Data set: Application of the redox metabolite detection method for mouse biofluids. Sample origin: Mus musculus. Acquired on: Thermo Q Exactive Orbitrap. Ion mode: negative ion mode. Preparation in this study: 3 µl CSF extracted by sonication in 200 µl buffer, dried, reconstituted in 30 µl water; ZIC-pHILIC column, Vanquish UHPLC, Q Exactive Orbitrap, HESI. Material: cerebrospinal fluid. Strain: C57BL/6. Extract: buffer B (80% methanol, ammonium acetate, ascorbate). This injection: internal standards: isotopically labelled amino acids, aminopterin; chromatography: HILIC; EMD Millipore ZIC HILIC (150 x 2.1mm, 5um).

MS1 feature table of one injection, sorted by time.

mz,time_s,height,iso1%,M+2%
156.943,403,4.8e4,-,-
220.936,403,4.0e4,-,-
130.931,403,2.6e4,-,-
327.180,403,2.4e4,-,-
94.984,403,2.2e4,-,-
236.005,403,2.2e4,-,-
112.052,403,2.0e4,-,-
173.118,403,1.7e4,-,-
162.960,405,9.5e4,-,-
320.896,405,4.8e4,-,-
169.087,405,3.7e4,-,-
134.047,405,3.6e4,-,-
263.041,405,2.7e4,-,-
183.139,405,2.0e4,-,-
260.929,405,2.0e4,-,-
102.020,405,1.9e4,-,-
257.925,405,1.8e4,-,-
136.974,405,1.7e4,-,-
145.087,406,2.0e4,-,-
173.046,406,1.9e4,-,-
246.930,406,1.7e4,-,-
358.880,406,1.7e4,-,-
134.973,408,2.5e4,-,-
265.044,408,1.9e4,-,-
227.129,408,1.8e4,-,-
93.019,409,3.8e4,-,-
173.082,409,3.2e4,-,-
166.023,409,2.7e4,-,-
167.038,409,2.4e4,-,-
388.053,409,2.1e4,-,-
454.318,409,1.9e4,-,-
212.002,409,1.9e4,-,-
197.958,409,1.8e4,-,-
320.063,409,1.8e4,-,-
155.046,409,1.8e4,-,-
139.015,409,1.6e4,-,-
154.947,411,8.1e4,-,-
298.914,411,5.0e4,-,-
280.903,411,2.7e4,-,-
123.045,411,2.5e4,-,-
132.868,411,2.4e4,-,-
225.150,411,2.0e4,-,-
112.999,411,2.0e4,-,-
182.989,411,1.9e4,-,-
182.964,411,1.7e4,-,-
374.073,412,1.7e4,-,-
96.977,412,1.1e5,-,-
173.057,412,3.0e4,-,-
180.958,412,2.6e4,-,-
130.095,412,1.9e4,-,-
201.113,412,1.8e4,-,-
166.957,412,1.8e4,-,-
113.036,412,1.7e4,-,-
204.913,414,6.1e4,-,-
187.098,414,5.1e4,-,-
298.047,414,3.9e4,-,-
218.031,414,2.8e4,-,-
223.076,414,2.0e4,-,-
128.997,414,1.9e4,-,-
74.025,414,1.8e4,-,-
116.934,414,1.7e4,-,-
152.996,415,6.1e4,-,-
125.097,415,2.2e4,-,-
350.870,415,1.9e4,-,-
336.899,415,1.8e4,-,-
360.888,417,3.0e4,-,-
143.046,417,2.6e4,-,-
197.155,417,2.1e4,-,-
236.174,417,2.0e4,-,-
206.950,418,9.6e4,-,-
155.071,418,2.8e4,-,-
173.957,418,2.5e4,-,-
174.955,418,2.2e4,-,-
172.025,418,2.2e4,-,-
247.046,418,1.8e4,-,-
122.968,420,1.2e5,-,-
96.977,420,1.0e5,-,-
269.078,420,1.0e5,-,-
140.978,420,9.4e4,-,-
169.014,420,8.8e4,-,-
394.966,420,5.0e4,-,-
244.906,420,4.1e4,-,-
160.025,420,3.6e4,-,-
146.966,420,3.4e4,-,-
144.975,420,3.2e4,-,-
186.041,420,3.0e4,-,-
94.977,420,2.2e4,-,-
136.974,420,2.1e4,-,-
197.082,420,1.8e4,-,-
142.051,420,1.7e4,-,-
119.035,420,1.6e4,-,-
290.052,421,2.8e4,-,-
258.921,421,6.9e4,-,-
294.904,421,5.0e4,-,-
215.020,421,3.9e4,-,-
276.932,421,3.4e4,-,-
213.143,421,2.2e4,-,-
97.029,421,2.1e4,-,-
262.153,421,1.9e4,-,-
334.896,423,4.6e4,-,-
